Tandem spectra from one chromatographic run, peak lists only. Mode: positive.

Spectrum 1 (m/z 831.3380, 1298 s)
183.9718 = 3% / 194.9451 = 100% / 283.2705 = 2% / 551.5681 = 2% / 645.6464 = 7% / 646.6635 = 13% / 659.3234 = 4% / 689.7753 = 3% / 690.5712 = 2% / 707.6456 = 2%
744.7255 = 2% / 771.5135 = 3% / 812.5919 = 9% / 813.6556 = 15%

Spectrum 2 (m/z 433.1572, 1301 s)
159.0331 = 2% / 215.0958 = 7% / 223.0083 = 5% / 244.9818 = 6% / 271.1740 = 13% / 279.0557 = 24% / 279.7124 = 1% / 320.9744 = 32% / 322.8553 = 6% / 335.1353 = 100%
335.7500 = 6% / 377.0751 = 76% / 378.0817 = 1% / 415.3525 = 3%

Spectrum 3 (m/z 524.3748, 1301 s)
141.0705 = 6% / 159.0811 = 3% / 169.0767 = 2% / 227.0476 = 5% / 239.0477 = 35% / 240.0511 = 4% / 283.1107 = 5% / 295.1107 = 4% / 337.0254 = 7% / 393.0881 = 5%
413.0569 = 13% / 414.0600 = 2% / 469.1192 = 100% / 470.1224 = 23%

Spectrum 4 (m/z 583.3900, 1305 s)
147.1171 = 26% / 148.1204 = 17% / 239.0472 = 17% / 240.0506 = 15% / 337.0246 = 60% / 338.0279 = 76% / 339.0293 = 72% / 393.0872 = 22% / 394.0905 = 54% / 395.0924 = 59%
470.1214 = 26% / 471.1238 = 53% / 526.1841 = 25% / 527.1865 = 100%

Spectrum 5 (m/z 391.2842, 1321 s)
113.0599 = 34% / 148.9769 = 87% / 166.9627 = 20% / 187.1621 = 1% / 251.0400 = 19% / 260.3180 = 5% / 261.1126 = 24% / 279.1384 = 100% / 331.3632 = 2% / 346.1737 = 4%
373.3992 = 11%

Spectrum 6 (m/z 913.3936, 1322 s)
341.2567 = 12% / 635.4335 = 15% / 653.6326 = 67% / 728.7336 = 25% / 780.8901 = 19% / 817.8785 = 14% / 825.6747 = 27% / 826.6249 = 37% / 828.6345 = 21% / 853.3284 = 18%
854.5773 = 16% / 869.7021 = 16% / 877.4646 = 12% / 895.6534 = 100%

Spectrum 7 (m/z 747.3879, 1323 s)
124.9373 = 17% / 126.0796 = 5% / 142.9474 = 9% / 183.9202 = 6% / 184.0732 = 100% / 185.0775 = 8% / 287.3300 = 7% / 355.2880 = 6% / 463.2193 = 75% / 465.2351 = 35%
468.6903 = 6% / 493.5952 = 6%

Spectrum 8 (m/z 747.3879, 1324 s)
184.0665 = 16% / 463.2996 = 18% / 604.8129 = 11% / 606.6797 = 37% / 649.6141 = 25% / 687.4783 = 14% / 697.5376 = 17% / 702.4493 = 9% / 703.6737 = 9% / 712.4816 = 8%
714.5667 = 11% / 715.5391 = 13% / 729.4932 = 100% / 730.5813 = 23%

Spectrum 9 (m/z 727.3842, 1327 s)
108.1299 = 5% / 184.0732 = 49% / 298.3561 = 6% / 313.1222 = 6% / 348.3844 = 5% / 367.7896 = 5% / 369.1823 = 38% / 544.3762 = 5% / 557.2055 = 23% / 607.5789 = 6%
613.2683 = 82% / 623.4097 = 7% / 669.3324 = 100% / 727.3872 = 9%

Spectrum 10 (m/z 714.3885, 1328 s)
181.0260 = 5% / 184.0732 = 1% / 245.0938 = 2% / 283.1095 = 5% / 283.2637 = 2% / 313.1202 = 11% / 339.1725 = 2% / 353.1881 = 1% / 369.1830 = 55% / 383.1985 = 2%
501.1440 = 1% / 557.2065 = 31% / 613.2691 = 100% / 669.3318 = 96%

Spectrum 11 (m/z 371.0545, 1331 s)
106.0854 = 6% / 129.0786 = 12% / 147.0123 = 7% / 195.0789 = 18% / 241.2017 = 10% / 259.1360 = 34% / 294.9571 = 8% / 310.8622 = 11% / 326.1406 = 5% / 329.0122 = 100%
330.0533 = 4% / 352.3245 = 6% / 353.2147 = 24% / 355.0815 = 46%

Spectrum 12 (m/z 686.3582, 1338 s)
184.0476 = 19% / 341.1162 = 8% / 343.0461 = 9% / 355.1030 = 11% / 357.1434 = 14% / 429.0907 = 33% / 430.1232 = 29% / 431.0694 = 57% / 432.1653 = 8% / 545.5222 = 49%
623.5192 = 8% / 641.4379 = 10% / 668.5116 = 23% / 669.4252 = 100%

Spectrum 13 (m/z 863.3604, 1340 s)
194.9393 = 15% / 207.9096 = 1% / 655.6505 = 1% / 656.6914 = 2% / 669.3491 = 100% / 670.3801 = 2% / 677.6364 = 3% / 678.5760 = 8% / 764.6719 = 2% / 775.5822 = 3%
776.5132 = 4% / 827.6593 = 1% / 845.5964 = 11% / 846.6324 = 8%

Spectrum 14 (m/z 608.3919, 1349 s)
183.9762 = 100% / 184.8748 = 2% / 341.9668 = 1% / 364.3185 = 2% / 366.2608 = 2% / 449.3082 = 2% / 467.3427 = 25% / 545.5731 = 2% / 548.4774 = 2% / 549.5510 = 1%
550.4575 = 2% / 563.4368 = 2% / 590.4278 = 19% / 591.4919 = 4%

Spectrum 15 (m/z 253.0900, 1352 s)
137.1471 = 4% / 165.0984 = 6% / 175.1697 = 5% / 177.1573 = 4% / 179.0977 = 6% / 193.1061 = 11% / 195.0760 = 44% / 197.0620 = 8% / 207.1993 = 13% / 211.0409 = 57%
217.1391 = 22% / 225.1880 = 6% / 235.1700 = 100% / 236.0128 = 4%

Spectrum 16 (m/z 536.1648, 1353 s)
104.1071 = 10% / 149.0448 = 61% / 167.0554 = 11% / 184.0731 = 11% / 221.0842 = 12% / 223.0632 = 11% / 239.0947 = 6% / 281.0512 = 83% / 299.0618 = 100% / 326.9657 = 8%
341.0179 = 11% / 344.9761 = 24% / 359.0286 = 17% / 415.0366 = 46%

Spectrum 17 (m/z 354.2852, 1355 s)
103.0715 = 100% / 109.1079 = 1% / 123.1623 = 1% / 151.1157 = 2% / 175.0820 = 70% / 192.1881 = 1% / 194.1968 = 2% / 266.9324 = 6% / 294.2484 = 1% / 309.1586 = 5%
318.3222 = 3% / 319.2589 = 3% / 336.3344 = 15% / 337.2412 = 45%

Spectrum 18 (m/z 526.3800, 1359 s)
184.0198 = 16% / 185.0038 = 7% / 186.0177 = 4% / 470.1367 = 1% / 506.4371 = 4% / 507.4532 = 13% / 508.3938 = 100% / 509.5436 = 2%

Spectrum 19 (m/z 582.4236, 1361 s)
100.1121 = 5% / 104.1072 = 5% / 184.0729 = 6% / 239.0473 = 4% / 285.9633 = 4% / 337.0238 = 27% / 338.0272 = 19% / 393.0863 = 24% / 394.0901 = 29% / 441.3552 = 9%
469.1161 = 8% / 470.1221 = 19% / 525.1810 = 16% / 526.1833 = 100%

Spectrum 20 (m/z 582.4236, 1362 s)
371.1169 = 11% / 439.3537 = 4% / 440.4255 = 4% / 441.3047 = 29% / 501.4711 = 3% / 519.3852 = 15% / 523.3327 = 5% / 524.3722 = 59% / 525.2836 = 16% / 526.1807 = 100%
527.2064 = 12% / 537.4387 = 10% / 564.3849 = 26% / 565.4077 = 4%

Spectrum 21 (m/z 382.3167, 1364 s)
103.0168 = 100% / 175.1010 = 59% / 176.1322 = 3% / 231.2379 = 5% / 289.2679 = 5% / 290.2730 = 5% / 294.2056 = 4% / 322.0751 = 4% / 336.2734 = 5% / 337.2386 = 40%
346.2935 = 6% / 347.2505 = 3% / 364.2390 = 48% / 365.2176 = 14%

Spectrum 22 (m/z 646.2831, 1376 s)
104.1071 = 21% / 135.0806 = 4% / 184.0733 = 26% / 185.0980 = 100% / 186.1061 = 3% / 226.0141 = 21% / 288.9779 = 8% / 305.9807 = 16% / 346.0123 = 3% / 485.2636 = 8%
505.3899 = 4% / 506.3599 = 11% / 602.4345 = 24% / 646.2776 = 17%

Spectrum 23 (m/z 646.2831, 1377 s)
183.9547 = 4% / 225.9221 = 7% / 305.8940 = 2% / 346.0549 = 1% / 505.4056 = 17% / 506.3787 = 8% / 586.3982 = 2% / 587.3192 = 2% / 602.4103 = 100% / 603.2713 = 4%
604.0929 = 1% / 628.2951 = 10% / 629.3204 = 2%

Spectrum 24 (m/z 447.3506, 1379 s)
99.0703 = 18% / 124.9830 = 18% / 141.0206 = 70% / 162.9200 = 25% / 180.9958 = 15% / 267.2775 = 12% / 289.1794 = 100% / 307.2083 = 29% / 311.3576 = 33% / 313.3313 = 11%
323.2910 = 14% / 387.2040 = 22% / 429.3894 = 42% / 430.9886 = 84%

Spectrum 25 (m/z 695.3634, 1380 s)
184.0919 = 87% / 510.4622 = 75% / 554.5420 = 44% / 593.6094 = 23% / 595.4283 = 25% / 619.4695 = 22% / 632.6076 = 37% / 635.5366 = 28% / 636.7599 = 21% / 637.5353 = 30%
676.9239 = 44% / 677.6292 = 100% / 678.5531 = 26% / 687.1161 = 19%

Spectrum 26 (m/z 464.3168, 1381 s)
307.1846 = 2% / 310.3199 = 29% / 334.2965 = 3% / 341.2969 = 3% / 383.1244 = 4% / 401.1970 = 7% / 404.2727 = 3% / 418.6893 = 3% / 419.3290 = 31% / 421.2657 = 87%
422.2824 = 4% / 428.3814 = 2% / 446.3234 = 100% / 447.1406 = 50%

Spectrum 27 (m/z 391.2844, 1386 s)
113.0770 = 34% / 133.0563 = 3% / 148.9768 = 100% / 166.9702 = 20% / 195.0646 = 10% / 251.0058 = 2% / 261.1290 = 17% / 278.0515 = 3% / 279.1179 = 94% / 280.1124 = 2%
285.3255 = 5% / 303.3537 = 2% / 346.2711 = 3% / 373.3106 = 9%

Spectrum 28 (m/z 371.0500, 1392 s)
106.0864 = 2% / 116.9682 = 15% / 118.9838 = 2% / 159.0150 = 3% / 161.0307 = 2% / 192.8975 = 2% / 195.0360 = 100% / 252.9550 = 2% / 268.9498 = 9% / 295.0021 = 2%
310.9971 = 10% / 329.0077 = 11% / 353.0441 = 5% / 371.0549 = 6%

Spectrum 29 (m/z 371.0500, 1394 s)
129.0142 = 14% / 146.9825 = 9% / 194.9493 = 25% / 241.0993 = 14% / 259.1033 = 42% / 294.9148 = 14% / 309.2821 = 7% / 310.2694 = 6% / 311.1490 = 19% / 326.2972 = 5%
328.9403 = 100% / 353.1123 = 23% / 354.3309 = 6% / 355.0550 = 37%

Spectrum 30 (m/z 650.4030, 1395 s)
183.9890 = 100% / 465.3679 = 2% / 509.4008 = 25% / 526.4360 = 4% / 587.4703 = 2% / 590.3320 = 2% / 591.4130 = 1% / 592.4716 = 3% / 605.4459 = 3% / 607.4489 = 2%
618.5170 = 2% / 632.4229 = 18% / 633.4741 = 3%

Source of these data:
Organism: Mus musculus
Acquired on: LTQ Orbitrap Velos
Study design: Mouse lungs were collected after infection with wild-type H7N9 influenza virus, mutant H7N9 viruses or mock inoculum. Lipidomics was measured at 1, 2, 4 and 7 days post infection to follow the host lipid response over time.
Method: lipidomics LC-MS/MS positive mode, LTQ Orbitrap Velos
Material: lung
Time: 7 days
Dataset: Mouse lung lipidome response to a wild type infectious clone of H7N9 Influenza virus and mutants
